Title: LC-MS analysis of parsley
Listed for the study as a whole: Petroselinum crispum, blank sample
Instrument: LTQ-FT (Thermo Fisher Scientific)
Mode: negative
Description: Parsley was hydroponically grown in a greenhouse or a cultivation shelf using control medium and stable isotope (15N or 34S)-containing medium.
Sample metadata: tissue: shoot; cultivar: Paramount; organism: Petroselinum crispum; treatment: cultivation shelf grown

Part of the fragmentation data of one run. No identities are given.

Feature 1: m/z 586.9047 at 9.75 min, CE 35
175.0707 | 7 / 289.1087 | 4 / 435.1388 | 4 / 442.8518 | 4 / 459.0216 | 100 / 460.1271 | 3 / 474.9210 | 17 / 501.2076 | 4 / 514.8621 | 5 / 516.0921 | 5 / 517.0596 | 4 / 542.8135 | 95 / 560.9603 | 29

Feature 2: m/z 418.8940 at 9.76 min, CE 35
289.0395 | 28 / 304.9417 | 100

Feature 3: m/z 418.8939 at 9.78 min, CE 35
273.0493 | 4 / 288.9749 | 26 / 304.9982 | 100

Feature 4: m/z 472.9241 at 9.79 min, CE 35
427.0489 | 100

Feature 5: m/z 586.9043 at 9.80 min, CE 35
442.9126 | 7 / 458.9706 | 100 / 474.0998 | 5 / 475.0433 | 50 / 541.7647 | 9 / 542.7909 | 48 / 543.4038 | 8 / 560.3313 | 6 / 560.9517 | 20

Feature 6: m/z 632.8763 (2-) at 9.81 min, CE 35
288.8674 | 4 / 402.8930 | 15 / 403.8984 | 9 / 404.9285 | 9 / 516.8859 | 49 / 517.8571 | 82 / 518.9509 | 100

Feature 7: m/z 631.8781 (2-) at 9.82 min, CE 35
289.0205 | 4 / 402.9750 | 18 / 403.9048 | 4 / 516.8289 | 100 / 517.8515 | 39

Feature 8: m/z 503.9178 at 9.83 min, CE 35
272.9735 | 30 / 273.9930 | 17 / 274.9951 | 31 / 276.0809 | 7 / 386.9937 | 30 / 388.0984 | 35 / 388.9251 | 100 / 390.0028 | 39

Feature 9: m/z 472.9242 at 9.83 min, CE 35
426.9901 | 100

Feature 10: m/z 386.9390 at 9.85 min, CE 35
272.9362 | 100

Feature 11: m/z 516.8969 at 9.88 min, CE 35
272.9515 | 6 / 289.0133 | 8 / 402.9136 | 100

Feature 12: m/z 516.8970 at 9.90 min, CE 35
272.9699 | 5 / 288.9795 | 8 / 402.8961 | 100

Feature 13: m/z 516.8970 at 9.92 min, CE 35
273.0055 | 5 / 288.9351 | 9 / 402.8710 | 100

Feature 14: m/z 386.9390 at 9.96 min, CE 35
272.9748 | 70 / 274.0386 | 100

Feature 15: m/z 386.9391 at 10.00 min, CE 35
272.9860 | 100 / 273.9543 | 95

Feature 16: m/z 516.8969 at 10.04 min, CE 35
275.0121 | 5 / 289.0292 | 8 / 291.0739 | 3 / 402.9337 | 49 / 404.1013 | 24 / 404.9467 | 100

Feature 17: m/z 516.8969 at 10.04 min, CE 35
273.0749 | 3 / 273.9728 | 5 / 289.0035 | 9 / 289.9973 | 7 / 403.0346 | 64 / 403.9256 | 100

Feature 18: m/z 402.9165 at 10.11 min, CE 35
288.9789 | 100 / 289.9535 | 30

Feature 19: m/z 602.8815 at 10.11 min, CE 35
175.0277 | 3 / 413.9778 | 9 / 445.1263 | 5 / 459.0988 | 6 / 488.9540 | 5 / 528.1224 | 3 / 529.0606 | 4 / 556.8460 | 100 / 559.0970 | 17 / 585.1238 | 3 / 593.1278 | 5

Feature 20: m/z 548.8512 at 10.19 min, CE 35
288.9199 | 10 / 305.0074 | 13 / 402.9976 | 14 / 404.0186 | 8 / 418.9068 | 36 / 434.8723 | 100

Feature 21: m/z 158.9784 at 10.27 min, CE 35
114.9423 | 100 / 130.9470 | 5

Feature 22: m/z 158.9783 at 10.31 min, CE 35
114.8769 | 100 / 130.9556 | 5

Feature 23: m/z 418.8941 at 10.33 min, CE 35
272.9550 | 35 / 274.0257 | 4 / 289.0485 | 24 / 304.9960 | 100

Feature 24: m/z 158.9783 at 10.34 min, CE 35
114.9076 | 100 / 130.9957 | 6

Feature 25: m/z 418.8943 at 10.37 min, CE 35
272.9359 | 45 / 274.0342 | 4 / 289.0658 | 23 / 305.0083 | 100 / 373.1340 | 4

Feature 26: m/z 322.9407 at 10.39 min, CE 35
276.9525 | 48 / 278.8679 | 15 / 305.0366 | 100

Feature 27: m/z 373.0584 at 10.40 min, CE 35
114.9724 | 15 / 159.0054 | 100 / 259.1487 | 40 / 289.0979 | 6 / 305.0278 | 9 / 327.2017 | 26

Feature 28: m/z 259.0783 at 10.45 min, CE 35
145.1098 | 3 / 174.9454 | 3 / 196.0343 | 5 / 213.0351 | 100 / 231.0480 | 18

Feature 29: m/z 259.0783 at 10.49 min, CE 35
174.9600 | 42 / 196.0608 | 5 / 213.0798 | 100 / 230.9939 | 17

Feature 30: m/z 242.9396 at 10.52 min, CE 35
158.9311 | 100 / 174.8545 | 7

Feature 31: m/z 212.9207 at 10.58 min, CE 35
128.8587 | 100

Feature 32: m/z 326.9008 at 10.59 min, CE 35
158.9582 | 7 / 242.8975 | 100 / 259.1570 | 4

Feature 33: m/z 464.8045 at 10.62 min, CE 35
296.6992 | 21 / 380.6631 | 100

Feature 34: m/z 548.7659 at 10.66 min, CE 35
296.7389 | 18 / 464.4538 | 100

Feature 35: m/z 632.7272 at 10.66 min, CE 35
296.7516 | 14 / 464.4865 | 51 / 546.3257 | 5 / 548.5645 | 100

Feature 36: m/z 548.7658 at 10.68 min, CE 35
296.7665 | 20 / 380.5614 | 77 / 464.4561 | 100

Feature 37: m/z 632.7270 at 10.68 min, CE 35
380.3723 | 49 / 464.5505 | 100 / 516.9496 | 3 / 548.2914 | 89 / 548.9522 | 34

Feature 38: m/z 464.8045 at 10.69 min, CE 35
296.7003 | 25 / 380.5400 | 100

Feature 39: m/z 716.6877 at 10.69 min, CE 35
380.6821 | 5 / 463.9186 | 17 / 544.0205 | 4 / 548.5604 | 43 / 563.6168 | 4 / 632.3585 | 100

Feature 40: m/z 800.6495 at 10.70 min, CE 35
296.7507 | 4 / 464.4510 | 35 / 548.0256 | 15 / 548.6257 | 73 / 631.8034 | 10 / 632.4280 | 100 / 716.2478 | 84

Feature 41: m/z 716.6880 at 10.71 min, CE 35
296.7563 | 9 / 380.6911 | 75 / 548.1894 | 37 / 632.5483 | 100 / 689.5766 | 13

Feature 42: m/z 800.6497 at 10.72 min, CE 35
296.7308 | 4 / 380.7253 | 18 / 463.9777 | 7 / 548.5221 | 86 / 632.3807 | 100 / 715.7023 | 15 / 716.3382 | 80

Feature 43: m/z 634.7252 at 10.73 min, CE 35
380.3085 | 7 / 380.9086 | 37 / 382.8767 | 4 / 464.3734 | 29 / 466.4343 | 100 / 550.5292 | 95

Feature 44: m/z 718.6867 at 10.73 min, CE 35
296.2926 | 8 / 548.6694 | 30 / 549.7925 | 12 / 550.4621 | 10 / 631.6000 | 9 / 632.5133 | 4 / 634.2507 | 100

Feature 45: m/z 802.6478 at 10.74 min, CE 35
381.3070 | 4 / 382.4619 | 14 / 466.4553 | 19 / 548.5724 | 33 / 549.5383 | 7 / 550.4966 | 73 / 632.4255 | 32 / 633.6854 | 27 / 634.4546 | 76 / 716.2163 | 15 / 717.4858 | 43 / 718.3171 | 100

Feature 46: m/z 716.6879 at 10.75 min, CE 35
381.0665 | 18 / 548.1160 | 61 / 548.7812 | 60 / 632.7626 | 100 / 698.4925 | 20

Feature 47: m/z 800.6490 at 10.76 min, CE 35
380.7314 | 11 / 464.4413 | 30 / 548.0037 | 12 / 548.6501 | 64 / 630.6733 | 4 / 632.4142 | 91 / 714.5551 | 8 / 716.3094 | 100

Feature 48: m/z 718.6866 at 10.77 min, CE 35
582.7324 | 19 / 634.6374 | 100

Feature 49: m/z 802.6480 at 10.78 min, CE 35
634.6260 | 15 / 716.3311 | 4 / 718.4672 | 100

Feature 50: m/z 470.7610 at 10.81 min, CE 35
302.9213 | 4 / 386.7176 | 100

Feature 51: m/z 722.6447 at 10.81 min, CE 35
450.8817 | 3 / 584.8334 | 3 / 586.7810 | 100 / 636.5480 | 5 / 638.5568 | 17
